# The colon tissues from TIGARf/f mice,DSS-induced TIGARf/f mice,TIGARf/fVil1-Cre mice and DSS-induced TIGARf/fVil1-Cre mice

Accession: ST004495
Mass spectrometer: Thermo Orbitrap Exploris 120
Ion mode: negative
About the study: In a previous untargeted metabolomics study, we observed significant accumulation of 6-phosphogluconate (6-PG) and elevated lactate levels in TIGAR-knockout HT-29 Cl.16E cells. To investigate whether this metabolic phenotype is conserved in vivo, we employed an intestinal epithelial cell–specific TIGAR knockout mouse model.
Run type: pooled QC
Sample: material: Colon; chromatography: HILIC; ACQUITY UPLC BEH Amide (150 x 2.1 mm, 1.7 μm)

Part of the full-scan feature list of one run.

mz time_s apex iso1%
357.061 312 6.6e5 20
379.043 312 1.8e5 23
116.973 312 2.5e5 -
254.034 312 2.7e5 -
170.833 312 2.1e5 -
129.019 314 1.7e5 -
162.940 314 2.4e5 -
189.040 314 7.4e5 9
93.021 314 2.1e5 -
202.987 314 1.6e5 -
170.833 314 9.4e5 -
168.836 314 5.8e5 -
172.830 314 5.4e5 -
119.947 314 3.0e5 -
129.019 315 2.4e5 -
120.032 315 3.7e5 -
119.017 316 3.9e5 -
158.939 316 5.4e5 -
73.030 316 2.4e5 -
347.109 316 1.6e5 -
282.084 316 5.6e5 10
116.929 316 2.6e5 -
169.878 316 1.9e5 -
111.020 317 6.1e5 6
118.993 317 4.5e5 -
88.040 317 2.9e5 -
215.028 317 1.5e5 -
130.051 317 5.7e5 -
352.124 317 4.4e5 14
213.017 317 2.7e5 -
155.010 317 1.7e5 -
176.002 317 1.6e5 -
111.020 318 7.4e5 5
174.002 318 3.8e5 -
84.009 318 2.2e5 -
276.073 318 2.0e5 -
147.030 318 1.8e5 -
72.993 318 1.7e5 -
117.019 318 3.6e5 -
71.014 318 2.4e5 -
219.978 318 2.2e5 -
267.073 318 1.7e5 -
287.994 318 5.4e5 12
119.017 318 5.2e5 -
75.009 318 3.7e5 -
177.040 318 3.3e5 8
99.009 318 2.9e5 -
129.019 318 2.5e5 -
159.030 318 1.7e5 -
236.971 318 6.3e5 -
203.023 318 2.3e5 -
196.994 318 1.6e5 -
93.021 319 2.3e5 -
211.929 319 1.7e5 -
169.062 319 1.6e5 -
238.948 319 1.5e5 -
130.087 319 5.2e5 8
256.059 319 1.5e5 -
119.017 320 4.2e5 -
116.035 320 4.0e5 -
83.025 320 1.8e5 -
219.007 320 1.4e5 -
223.954 320 1.8e5 -
222.098 321 5.6e5 8
258.075 321 2.5e5 13
130.087 321 2.8e5 -
120.032 322 3.7e5 -
232.975 322 2.3e5 -
116.973 322 2.2e5 -
240.970 322 7.8e5 -
242.967 322 4.4e5 -
143.991 322 6.3e5 -
125.043 323 1.7e5 -
299.006 323 8.7e5 -
174.992 323 3.5e5 -
88.040 323 2.8e5 -
478.986 323 1.9e5 -
300.107 323 1.6e5 -
118.993 324 4.0e5 -
119.017 324 3.5e5 -
381.009 324 2.8e5 -
93.021 324 2.4e5 -
396.982 324 1.8e5 -
374.992 324 3.4e5 -
302.055 325 4.8e5 9
119.017 325 3.2e5 -
112.922 325 2.9e5 -
87.020 325 3.3e5 -
119.017 326 3.6e5 -
220.996 326 2.7e5 -
165.034 326 8.6e5 4
284.062 326 4.3e5 10
103.040 326 3.9e5 -
221.067 326 6.2e5 9
257.043 326 4.9e5 12
113.024 326 3.6e5 7
203.056 326 1.5e5 -
183.027 327 4.3e5 -
186.002 327 3.6e5 -
93.021 327 2.2e5 -
111.020 328 2.6e5 -
116.929 328 2.2e5 -
531.351 329 3.6e5 30
87.020 329 3.2e5 -
160.062 329 2.2e5 -
84.991 329 2.3e5 -
111.020 329 2.1e5 -
126.020 330 3.6e5 9
154.037 330 2.2e5 -
214.008 330 1.6e5 -
144.030 330 3.5e5 -
229.008 330 2.1e5 -
82.030 330 2.1e5 -
129.031 331 1.9e5 -
116.929 331 2.0e5 -
251.071 332 4.1e5 7
181.048 332 1.2e6 6
138.042 332 5.8e5 4
139.026 333 1.8e5 -
253.060 333 1.7e5 -
83.025 333 1.6e5 -
172.958 333 2.1e5 -
392.081 334 4.0e5 13
162.940 334 3.9e5 -
757.519 334 2.6e5 42
154.947 334 1.8e5 -
231.946 334 1.8e5 -
204.078 334 2.6e5 -
498.355 334 2.3e5 33
184.062 334 1.1e6 7
119.017 334 7.2e5 -
244.083 334 6.6e5 11
754.545 334 4.3e5 42
154.051 334 4.2e5 -
87.009 334 4.2e5 -
263.097 334 3.5e5 -
93.021 334 2.4e5 -
82.030 334 2.0e5 -
249.150 334 2.0e5 -
233.087 334 1.9e5 -
126.056 334 1.6e5 -
223.028 334 1.6e5 -
179.056 334 1.5e5 -
221.031 335 9.6e5 -
320.997 335 8.7e5 9
223.020 335 5.5e5 -
495.380 335 3.2e5 31
403.000 335 1.9e5 -
119.035 335 1.7e5 -
439.318 335 1.5e5 -
418.974 335 6.3e5 11
516.951 335 3.0e5 -
89.024 335 9.7e5 -
314.980 335 4.8e5 -
152.996 336 3.5e5 -
604.866 336 2.2e5 -
412.957 336 4.0e5 -
310.934 336 3.8e5 -
926.833 336 2.2e5 -
508.886 336 1.8e5 -
524.854 336 1.6e5 -
420.932 336 1.5e5 -
804.865 336 1.5e5 -
355.919 336 3.6e5 -
730.837 336 3.4e5 -
335.930 336 2.0e5 -
82.984 336 2.0e5 -
706.888 336 1.9e5 -
536.881 336 1.8e5 -
633.904 336 1.7e5 -
732.836 336 1.7e5 -
428.875 336 1.6e5 -
1024.808 336 1.5e5 -
748.850 337 1.0e6 21
552.896 337 9.6e5 13
436.906 337 8.9e5 -
846.827 337 7.6e5 15
71.876 337 7.3e5 -
784.788 337 5.1e5 -
828.855 337 4.4e5 18
139.976 337 4.1e5 -
240.952 337 3.9e5 -
453.896 337 3.6e5 -
82.762 337 3.4e5 -
980.740 337 3.2e5 41
132.946 337 3.1e5 -
72.098 337 2.8e5 -
634.859 337 2.8e5 -
438.904 337 2.5e5 -
1042.780 337 2.4e5 -
93.649 337 1.8e5 -
990.795 337 1.7e5 99
1022.810 337 1.7e5 -
828.813 337 1.7e5 -
257.942 337 1.5e5 -
338.929 337 1.2e6 7
454.917 337 1.1e6 14
356.940 337 8.2e5 10
1038.783 337 8.1e5 41
632.860 337 5.8e5 -
